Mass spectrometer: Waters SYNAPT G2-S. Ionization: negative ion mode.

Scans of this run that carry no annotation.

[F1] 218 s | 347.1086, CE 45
71.0497 (825), 109.0299 (630), 123.0424 (956), 130.0655 (782), 132.0201 (608), 135.0445 (652), 137.0244 (695), 137.0374 (695), 149.9890 (565), 161.0589 (912), 162.0537 (869), 169.0646 (977), 173.0626 (608), 191.0343 (803), 195.0467 (608), 215.1066 (608), 239.0285 (999), 270.7992 (999)

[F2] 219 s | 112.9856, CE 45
65.3366 (999), 99.9255 (940)

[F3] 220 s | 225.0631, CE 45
54.0832 (300), 59.8985 (460), 62.9345 (598), 63.0011 (340), 67.0760 (420), 76.0280 (420), 93.0214 (300), 104.0047 (340), 109.8931 (300), 113.0590 (320), 149.0602 (639), 160.1915 (340), 171.1493 (300), 188.0457 (460), 200.0903 (340), 200.1198 (619), 203.2308 (999), 216.9429 (539)

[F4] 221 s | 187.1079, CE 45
57.5022 (946), 87.7461 (999)

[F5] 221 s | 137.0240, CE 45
136.0148 (999)

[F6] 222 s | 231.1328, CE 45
136.9358 (999), 136.9404 (203), 161.0289 (254), 196.9030 (280), 196.9105 (596)

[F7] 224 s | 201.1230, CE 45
50.0587 (679), 54.0615 (639), 76.0879 (999), 96.9680 (599), 97.0548 (639), 111.8638 (559), 129.0229 (799), 133.9622 (599), 142.1685 (599), 148.0268 (599), 166.8687 (639), 180.2245 (599)

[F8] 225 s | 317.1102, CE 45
124.0154 (694), 131.0620 (488), 135.0434 (999), 142.0685 (436), 144.0442 (437), 157.9514 (411), 158.0477 (565), 159.0410 (694), 159.0950 (925), 161.0465 (642), 161.0576 (565), 173.0623 (925), 174.0561 (796), 182.0491 (514), 194.8671 (488), 234.0798 (462), 256.8666 (514), 302.8621 (539)

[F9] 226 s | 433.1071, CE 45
66.0345 (381), 121.0298 (457), 122.0362 (976), 123.0428 (889), 123.0468 (474), 130.0881 (586), 137.0246 (472), 151.0371 (518), 152.0560 (853), 163.0412 (999), 165.0663 (305), 207.8552 (449), 229.0491 (571), 237.0558 (312), 255.0666 (381), 257.0817 (736), 285.8313 (579), 337.2493 (465)

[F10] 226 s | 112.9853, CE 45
53.9462 (999), 57.5716 (949)

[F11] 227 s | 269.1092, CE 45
131.0372 (577), 135.0448 (659), 136.9387 (380), 145.0284 (300), 159.0452 (300), 181.0608 (340), 184.0307 (999)

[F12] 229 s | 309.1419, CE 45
116.0501 (84), 117.0357 (83), 118.9378 (182), 121.0663 (123), 123.0317 (999), 133.0514 (84), 135.0448 (162), 143.0493 (93), 147.0836 (157), 148.0396 (108), 155.0253 (182), 156.9475 (153), 160.0161 (138), 167.0688 (123), 175.0373 (103), 210.0435 (246), 224.8609 (133), 271.7957 (93)

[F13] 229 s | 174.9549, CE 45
52.5236 (714), 153.9358 (849), 164.8944 (999)

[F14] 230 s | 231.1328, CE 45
119.9389 (879), 136.9339 (599), 137.9350 (788), 147.8944 (679), 178.9050 (999), 184.0560 (559), 196.9012 (955)

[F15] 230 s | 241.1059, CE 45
76.9703 (394), 86.9770 (486), 125.0251 (459), 136.9353 (513), 138.0249 (648), 145.8920 (405), 162.8939 (648), 174.8930 (999), 180.9155 (702), 209.2123 (486)

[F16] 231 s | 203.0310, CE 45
50.0674 (413), 55.0196 (559), 62.9938 (619), 73.9877 (360), 75.0339 (658), 85.8666 (300), 91.0137 (280), 114.1065 (300), 136.0488 (300), 136.9291 (360), 140.8982 (699), 147.1181 (455), 160.0383 (360), 160.0631 (400), 179.0311 (999), 179.0807 (300), 183.0264 (340)

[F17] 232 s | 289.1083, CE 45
79.9585 (512), 80.9640 (877), 108.0436 (390), 109.0162 (608), 109.0280 (999), 110.0636 (536), 115.9228 (512), 134.0599 (828), 141.0470 (926), 142.0411 (439), 160.0396 (439), 161.0187 (682), 162.0203 (487), 186.0858 (682), 207.0538 (877), 207.8851 (439), 224.8786 (463), 286.1503 (634)

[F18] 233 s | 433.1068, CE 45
91.0532 (124), 105.0341 (157), 109.0299 (157), 121.0283 (218), 122.0374 (133), 123.0447 (999), 135.0442 (364), 148.0182 (246), 150.0302 (292), 160.0412 (127), 163.0365 (178), 163.0413 (177), 182.0216 (349), 207.0328 (230), 216.0679 (135), 225.8649 (181), 237.0538 (129), 239.0671 (133)

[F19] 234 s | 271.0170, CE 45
107.0373 (297), 123.0444 (226), 125.0067 (178), 125.0218 (309), 136.9368 (190), 148.9028 (416), 158.0361 (202), 160.0394 (999), 162.0552 (321), 196.8994 (250), 238.8653 (167)

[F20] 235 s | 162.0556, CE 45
52.7513 (894), 65.0016 (999), 160.3769 (789)

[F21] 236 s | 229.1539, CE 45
50.0587 (159), 66.9257 (187), 77.0872 (318), 94.9428 (215), 115.8585 (140), 129.0981 (149), 136.9345 (532), 145.0307 (205), 156.0287 (999), 157.8027 (336), 158.1892 (252), 163.8337 (168), 166.0529 (177), 184.2150 (177), 194.9296 (233), 200.0458 (224), 210.0911 (336), 218.2298 (177)

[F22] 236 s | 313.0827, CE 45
79.9581 (197), 80.1082 (358), 80.9643 (294), 81.0231 (173), 93.0346 (294), 106.9806 (278), 109.0888 (223), 111.0204 (199), 113.0357 (223), 124.0090 (999), 124.0167 (167), 132.0448 (215), 133.0283 (397), 153.9982 (223), 158.0491 (254), 174.0380 (199), 197.0484 (215), 200.0366 (175)

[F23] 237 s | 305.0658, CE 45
96.9592 (999), 97.0956 (161), 127.0539 (114), 144.0452 (94), 147.8919 (88), 148.0334 (114), 159.0304 (130), 160.0397 (125), 161.0465 (130), 174.0577 (120), 203.0270 (99), 203.0905 (114), 218.7758 (114), 231.0629 (114), 246.0662 (99), 260.1093 (109), 283.7186 (125), 293.0213 (94)

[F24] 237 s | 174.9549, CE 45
129.7578 (999)

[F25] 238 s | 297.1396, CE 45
118.0286 (176), 129.0205 (129), 131.0404 (217), 132.0437 (200), 132.9272 (123), 147.0323 (241), 158.0215 (423), 159.0321 (247), 160.0415 (999), 161.0410 (153), 172.0280 (153), 181.0374 (176), 182.0241 (217), 182.0477 (147), 186.0546 (123), 208.9267 (118), 210.0531 (182), 219.1767 (123)

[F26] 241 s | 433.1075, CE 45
95.0144 (138), 107.0500 (188), 109.0303 (159), 121.0296 (173), 122.0400 (109), 123.0445 (833), 134.0618 (120), 135.0442 (732), 147.0326 (167), 149.0227 (168), 150.0300 (280), 151.0389 (205), 159.0334 (125), 160.0394 (886), 161.0425 (110), 162.0560 (999), 163.0394 (582), 182.0197 (200)

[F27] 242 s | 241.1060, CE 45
77.9704 (999), 117.0343 (852), 225.8664 (500), 234.1542 (500)

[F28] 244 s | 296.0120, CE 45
73.9780 (49), 117.0349 (45), 118.0293 (89), 131.0373 (45), 132.0452 (56), 141.8995 (48), 147.0333 (42), 158.0245 (52), 159.0319 (358), 160.0397 (999), 161.0436 (120), 182.0212 (46)

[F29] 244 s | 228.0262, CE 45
88.0306 (178), 105.0233 (225), 140.0232 (232), 159.0332 (161), 160.0417 (999), 184.0479 (170)

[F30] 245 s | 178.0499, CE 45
77.8338 (999), 131.0379 (733), 145.8909 (333)
